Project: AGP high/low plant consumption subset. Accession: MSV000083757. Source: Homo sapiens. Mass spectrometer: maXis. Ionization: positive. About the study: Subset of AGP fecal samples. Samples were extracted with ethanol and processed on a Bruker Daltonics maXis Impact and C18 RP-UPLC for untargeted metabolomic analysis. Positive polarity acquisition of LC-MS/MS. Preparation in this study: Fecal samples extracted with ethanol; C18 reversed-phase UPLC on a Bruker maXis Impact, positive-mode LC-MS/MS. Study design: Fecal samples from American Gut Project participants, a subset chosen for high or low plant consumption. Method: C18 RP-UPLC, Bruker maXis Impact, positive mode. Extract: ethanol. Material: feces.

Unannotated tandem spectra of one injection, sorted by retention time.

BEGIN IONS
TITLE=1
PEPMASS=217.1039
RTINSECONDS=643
83.086 7
112.990 9
132.929 10
133.930 10
135.946 13
145.968 13
151.940 8
155.001 11
157.968 8
159.971 9
174.183 9
174.955 6
175.979 6
178.899 7
190.960 11
193.052 6
198.190 7
217.103 100
END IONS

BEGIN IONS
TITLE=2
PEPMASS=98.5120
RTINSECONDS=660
86.007 15
87.004 58
90.951 5
95.012 32
96.009 100
96.119 8
END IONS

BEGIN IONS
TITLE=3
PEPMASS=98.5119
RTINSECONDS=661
74.953 9
86.007 27
87.005 100
95.014 17
96.009 89
END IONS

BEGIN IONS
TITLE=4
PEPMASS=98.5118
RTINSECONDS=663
86.015 23
87.005 48
88.951 17
90.947 35
95.010 14
96.009 100
END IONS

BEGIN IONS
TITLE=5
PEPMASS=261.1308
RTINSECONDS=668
141.957 9
171.905 8
197.918 17
208.950 7
214.873 9
236.884 18
239.935 23
251.142 6
257.088 11
258.872 12
259.117 16
261.131 100
END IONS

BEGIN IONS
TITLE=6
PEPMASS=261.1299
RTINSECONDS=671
145.096 14
150.955 17
168.920 15
179.141 8
181.022 18
203.957 13
216.928 13
237.960 18
239.952 12
249.953 11
261.133 100
END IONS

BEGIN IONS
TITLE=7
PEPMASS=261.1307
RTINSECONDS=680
133.101 6
146.094 7
152.927 7
170.995 12
183.786 4
187.022 7
190.998 4
195.965 6
199.065 8
213.962 5
216.910 5
220.963 6
248.889 10
258.905 7
261.131 100
END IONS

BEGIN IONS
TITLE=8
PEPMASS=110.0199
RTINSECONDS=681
77.997 10
87.004 42
95.012 23
96.010 100
99.011 13
101.861 4
105.013 36
END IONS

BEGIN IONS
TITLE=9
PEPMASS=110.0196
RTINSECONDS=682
87.002 60
90.902 20
95.010 57
96.010 100
96.040 6
97.009 7
99.016 20
104.015 19
END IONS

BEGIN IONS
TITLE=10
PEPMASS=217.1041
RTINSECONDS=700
97.066 12
156.176 14
211.923 10
215.091 5
217.107 100
END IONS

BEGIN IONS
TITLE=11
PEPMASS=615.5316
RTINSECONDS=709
117.089 6
120.086 4
122.108 4
162.131 3
174.104 3
175.136 5
179.169 3
180.163 4
213.149 4
267.259 3
277.086 3
470.337 3
505.075 3
563.405 3
598.353 4
612.391 4
612.472 14
615.536 100
END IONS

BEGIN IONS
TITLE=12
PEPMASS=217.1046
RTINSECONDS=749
92.898 13
174.959 11
187.921 13
194.976 5
217.108 100
END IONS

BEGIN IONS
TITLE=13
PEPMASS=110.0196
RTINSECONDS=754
86.007 29
87.005 98
90.946 15
96.009 100
99.014 15
106.012 15
END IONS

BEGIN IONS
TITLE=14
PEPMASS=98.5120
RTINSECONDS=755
86.007 22
87.004 40
89.271 11
95.511 5
96.009 100
96.506 5
98.513 34
END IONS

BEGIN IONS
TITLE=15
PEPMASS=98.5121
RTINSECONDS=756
86.007 19
87.005 48
95.012 15
96.009 100
96.079 5
END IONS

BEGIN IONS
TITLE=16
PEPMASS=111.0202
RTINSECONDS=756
87.004 61
88.003 7
89.005 10
90.947 3
96.008 100
97.009 6
97.994 8
98.039 3
99.010 7
99.949 14
104.994 3
105.013 10
106.013 7
108.958 6
109.024 5
END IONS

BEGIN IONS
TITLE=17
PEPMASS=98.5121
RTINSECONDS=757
86.007 7
87.005 86
95.014 7
96.009 100
END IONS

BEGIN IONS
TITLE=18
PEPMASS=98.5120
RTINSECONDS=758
75.024 2
82.994 8
86.006 10
87.004 100
87.070 10
90.949 19
96.010 89
END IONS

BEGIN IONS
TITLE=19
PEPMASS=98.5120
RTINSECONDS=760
87.005 96
87.050 13
88.003 9
90.944 8
93.116 4
95.009 23
95.986 3
96.009 100
96.041 10
97.010 44
END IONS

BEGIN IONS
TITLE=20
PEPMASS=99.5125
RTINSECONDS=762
87.004 74
90.947 12
92.949 8
96.011 78
97.010 100
98.009 12
END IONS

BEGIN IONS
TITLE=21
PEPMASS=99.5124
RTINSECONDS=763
77.996 18
87.004 99
88.005 22
95.949 18
96.008 100
97.009 36
98.009 12
END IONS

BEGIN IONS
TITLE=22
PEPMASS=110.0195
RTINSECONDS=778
86.004 25
87.004 35
90.939 4
96.009 100
97.008 13
98.014 12
END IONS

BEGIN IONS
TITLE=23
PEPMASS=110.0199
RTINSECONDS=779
77.998 13
87.004 69
88.005 15
90.948 9
95.012 22
96.009 100
97.009 12
105.015 16
END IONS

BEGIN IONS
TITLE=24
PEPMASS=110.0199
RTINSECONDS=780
86.006 20
87.005 100
94.920 7
95.009 11
95.893 10
96.010 91
97.012 9
98.015 4
99.000 9
99.012 9
99.945 7
105.015 40
END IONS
